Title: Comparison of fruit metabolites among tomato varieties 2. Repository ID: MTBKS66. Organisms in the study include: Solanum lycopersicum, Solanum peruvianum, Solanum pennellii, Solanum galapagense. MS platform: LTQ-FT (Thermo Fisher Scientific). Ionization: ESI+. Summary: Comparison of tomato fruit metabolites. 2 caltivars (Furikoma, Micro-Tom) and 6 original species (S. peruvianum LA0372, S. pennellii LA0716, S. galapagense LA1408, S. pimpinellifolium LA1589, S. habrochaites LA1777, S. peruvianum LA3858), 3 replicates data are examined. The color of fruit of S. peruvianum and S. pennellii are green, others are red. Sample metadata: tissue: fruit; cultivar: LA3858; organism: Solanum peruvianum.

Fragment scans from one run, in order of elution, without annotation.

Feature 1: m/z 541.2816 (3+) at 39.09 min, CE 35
mass  Abund
736.5183  100
491.3875  14
525.6631  8
509.6979  8
497.8666  3

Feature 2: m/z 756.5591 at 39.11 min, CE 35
mass  Abund
496.3028  100
500.3859  78
683.4258  30
478.3073  27
332.1063  19
317.2241  18
476.5793  17
494.6523  16
675.7175  15
712.5756  15
502.6873  10
694.7745  9
520.0558  9
615.6776  8
466.3801  7
265.2415  6
258.0467  5
573.2370  3

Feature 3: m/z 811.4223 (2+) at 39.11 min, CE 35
mass  Abund
736.7679  100
680.2620  53
737.4762  33
788.3311  21
1165.5394  19
681.0820  17
666.4286  17
722.8224  14
789.0051  11
1222.5483  9
1066.4478  9
794.0331  9
1164.4851  8
1065.4031  6
793.3063  6
1166.6196  5
728.5620  5
802.0494  5
723.5803  5
995.3740  4
1221.6304  4
1223.5961  3

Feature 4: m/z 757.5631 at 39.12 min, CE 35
mass  Abund
574.6479  100
496.5395  77
500.4215  64
503.3173  62
478.4009  62
605.4052  58
476.0396  56
658.3228  43
607.8776  39
520.4700  39
502.2820  35
736.9021  32
592.4025  26
596.4410  25
497.5612  25
518.3301  21
698.5573  18

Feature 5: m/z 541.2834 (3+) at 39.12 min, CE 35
mass  Abund
736.5194  100
491.3247  15
509.6591  8
679.9918  5
525.8533  5
497.8169  4

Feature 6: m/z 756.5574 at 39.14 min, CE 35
mass  Abund
496.2222  100
499.8870  49
644.1294  47
478.3854  37
621.7976  22
487.1080  21
494.1813  18
500.5444  14
701.4248  12
545.2828  11
518.6909  7
573.3503  6
502.5385  6
618.3268  5
413.2650  5
598.2654  4

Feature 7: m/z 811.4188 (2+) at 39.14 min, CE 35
mass  Abund
736.7794  100
680.2216  45
737.4572  31
788.5251  23
1165.5126  18
680.9952  16
666.2035  13
793.6722  12
722.7790  9
1164.5374  9
1222.5536  8
1066.4823  6
666.9551  6
723.5575  6
728.4945  5
1166.5402  5
727.7029  4
801.9937  4
1221.4846  4
1065.4181  4
995.5027  3

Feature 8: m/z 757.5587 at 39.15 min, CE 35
mass  Abund
500.4103  100
623.9160  98
559.3661  80
739.6536  64
518.4190  60
573.3753  57
575.4456  53
501.4361  51
503.0272  45
574.5023  39
497.4149  36
478.5016  23
733.9715  19
494.2719  18
712.9645  17
531.4222  16
277.2186  15
598.3112  13
521.5650  12
496.3293  11
597.6296  7
682.2814  6

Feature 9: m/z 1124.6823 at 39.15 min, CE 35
mass  Abund
1066.5754  100
1065.5740  46
1106.6053  23
1105.6458  11
995.5781  7
994.5442  4
1038.6561  3
1096.6343  3

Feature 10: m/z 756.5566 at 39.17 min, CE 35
mass  Abund
500.3508  100
496.1761  74
478.3557  46
737.7122  41
468.1204  41
568.3760  21
398.1817  18
573.2599  16
594.0527  15
710.2426  15
712.3283  14
699.6851  13
615.3384  13
644.2940  7
603.4807  6
627.1318  6
502.3317  6

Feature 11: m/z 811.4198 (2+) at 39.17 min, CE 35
mass  Abund
736.8526  100
680.3545  54
737.6026  25
1165.4929  19
722.9611  18
666.4765  14
789.1073  12
788.3478  11
1066.5029  7
1222.5996  7
1164.5145  6
793.9164  6
1166.5215  6
1065.4819  5
802.1851  4
727.8474  4
728.5920  4
793.2461  4
1221.6442  4
995.4435  4

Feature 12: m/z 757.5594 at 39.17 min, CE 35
mass  Abund
595.1843  100
479.1260  62
501.4109  59
494.3761  53
496.5025  47
353.3721  45
500.0756  39
381.3354  35
511.4514  31
502.4354  28
628.9119  27
521.1718  20
697.0336  15
658.2562  13
545.5121  12
460.7512  11
497.2554  10
385.4194  10
520.5508  9
577.5443  9
518.2382  7

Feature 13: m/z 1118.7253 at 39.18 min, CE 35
mass  Abund
609.3806  100
634.2686  59
1072.2166  55
1045.1987  47
794.5698  37
791.4480  35
995.6187  32
795.3630  31
909.1112  20
1101.4856  20
1089.4578  17
666.2922  11
1075.4089  10

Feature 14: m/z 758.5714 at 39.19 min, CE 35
mass  Abund
496.1843  100
502.6528  44
478.3012  32
500.3513  16
616.9824  13
722.6359  9
419.1511  7
497.5446  4

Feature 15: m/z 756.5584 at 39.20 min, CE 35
mass  Abund
500.3439  100
496.3145  92
573.2724  53
478.4976  40
711.3085  29
713.2925  24
509.9883  12
745.4456  11
253.2741  8
494.2325  6

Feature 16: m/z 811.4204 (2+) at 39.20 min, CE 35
mass  Abund
736.9666  100
680.2406  38
1165.4783  17
788.3249  17
723.0455  15
666.2928  13
681.0265  11
1164.5065  8
793.4295  6
789.1365  5
1166.5088  5
1222.4893  5
1066.5581  4
738.0526  4
308.1506  3
995.5668  3
794.2767  3
1221.4701  3

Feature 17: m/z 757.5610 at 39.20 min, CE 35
mass  Abund
478.3737  100
500.4461  86
501.6701  69
528.3951  69
462.2007  47
747.8049  44
449.2938  41
559.3007  37
496.3877  37
573.5064  37
497.3750  35
253.0773  35
603.3967  28
713.6899  28
434.3510  22
477.3182  19
574.3293  16

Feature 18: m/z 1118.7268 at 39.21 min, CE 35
mass  Abund
1074.3701  100
1100.7594  56
1101.6604  51
1100.1088  39
796.8329  38
661.2820  33
391.4462  26
502.4945  26
1015.4133  26
1082.4373  15
961.5032  9

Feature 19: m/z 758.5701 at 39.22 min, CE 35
mass  Abund
478.2542  100
502.3956  84
496.3810  74
398.4753  35
485.1327  19
575.5899  19
443.4253  13
661.2538  12
281.0689  10
520.6960  6
723.7726  5
573.5258  5
479.3667  3

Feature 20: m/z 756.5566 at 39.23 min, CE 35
mass  Abund
496.4688  100
710.6417  86
478.4105  77
499.2781  31
402.3837  30
501.3238  25
573.5968  23
702.9793  18
592.0781  18
500.4467  15
321.2509  10
741.3545  7
477.5804  7

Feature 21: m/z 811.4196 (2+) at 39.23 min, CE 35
mass  Abund
736.7747  100
680.3718  70
737.4847  38
1165.4012  23
788.3316  21
666.7277  15
793.5966  14
789.1785  10
722.8795  9
1164.4620  9
665.9876  8
1066.4784  8
1166.4874  7
1222.4701  7
723.5964  6
1065.5314  5
727.9935  5
681.4036  5
1223.4297  5
802.1360  4
995.4517  4
1221.5331  4
1067.4474  3

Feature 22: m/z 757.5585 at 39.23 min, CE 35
mass  Abund
478.9916  100
500.4311  89
496.4381  70
497.3723  34
668.6834  34
479.7100  34
333.3530  28
503.1501  25
574.4451  19
477.5065  19
740.5961  19
416.7656  17
389.4009  17
293.9409  17
476.1823  16
738.5718  15
249.0600  14
502.2586  11
283.2291  11
714.2414  7
422.4316  7
501.0358  6

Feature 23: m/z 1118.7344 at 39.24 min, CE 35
mass  Abund
796.8218  100
956.5472  52
1109.7976  51
649.6814  41
946.5409  34
1061.5393  31
1005.5974  27
609.5587  23
1100.4678  22
790.9890  21
822.6189  21
1014.3929  15

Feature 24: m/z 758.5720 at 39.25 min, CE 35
mass  Abund
502.3740  100
478.4385  36
575.4949  24
496.3286  22
573.4250  22
477.5078  21
519.6531  17
741.8140  14
704.8988  10
520.5677  9
697.5641  5
328.2766  4
625.1097  3

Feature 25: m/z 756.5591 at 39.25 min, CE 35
mass  Abund
500.4467  100
496.3338  77
494.4000  69
499.7728  64
615.7213  37
616.6916  33
573.6118  32
478.4674  30
391.4404  22
259.1698  19
476.2774  18
667.4742  18
418.1746  16
708.4461  15
520.4607  15
455.3984  13
658.3619  12
502.6068  11
710.7308  9
599.8923  9

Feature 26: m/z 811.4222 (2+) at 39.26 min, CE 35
mass  Abund
736.9069  100
680.2189  36
1165.4896  14
680.9190  14
788.2834  13
722.8677  12
666.1882  10
789.1108  7
1222.6436  7
793.5699  6
1164.4785  6
1066.5590  5
1166.5143  5
737.9157  5
666.8896  4
1221.7043  4
802.0743  4
728.1674  3
1065.4849  3
794.4243  3

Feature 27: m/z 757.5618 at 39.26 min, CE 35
mass  Abund
518.1177  100
659.6361  82
497.3314  54
496.1436  54
502.5948  49
628.1350  41
399.2191  40
474.8826  36
442.2317  35
501.4607  30
286.3351  26
583.3760  26
259.2549  17
616.1293  13
462.4977  12
410.0430  12

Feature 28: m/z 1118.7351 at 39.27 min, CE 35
mass  Abund
812.8540  100
804.2603  69
999.5176  64
838.5654  39
423.1835  37
437.2540  30
956.0621  11

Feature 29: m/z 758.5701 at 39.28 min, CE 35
mass  Abund
496.4291  100
502.5042  82
419.4990  72
575.6952  54
616.2647  34
501.8927  29
479.9266  28
478.4547  28
611.3159  28
443.2301  22
520.2886  18

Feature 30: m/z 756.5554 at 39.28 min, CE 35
mass  Abund
478.3849  100
500.3948  80
496.4384  48
524.8973  43
734.7839  39
487.2457  36
614.6347  28
627.3712  27
713.0770  25
720.1945  22
615.4766  21
613.2158  20
520.5475  13
384.6646  11
682.3154  11
598.6553  11
587.4443  9
494.1954  9
471.0126  7
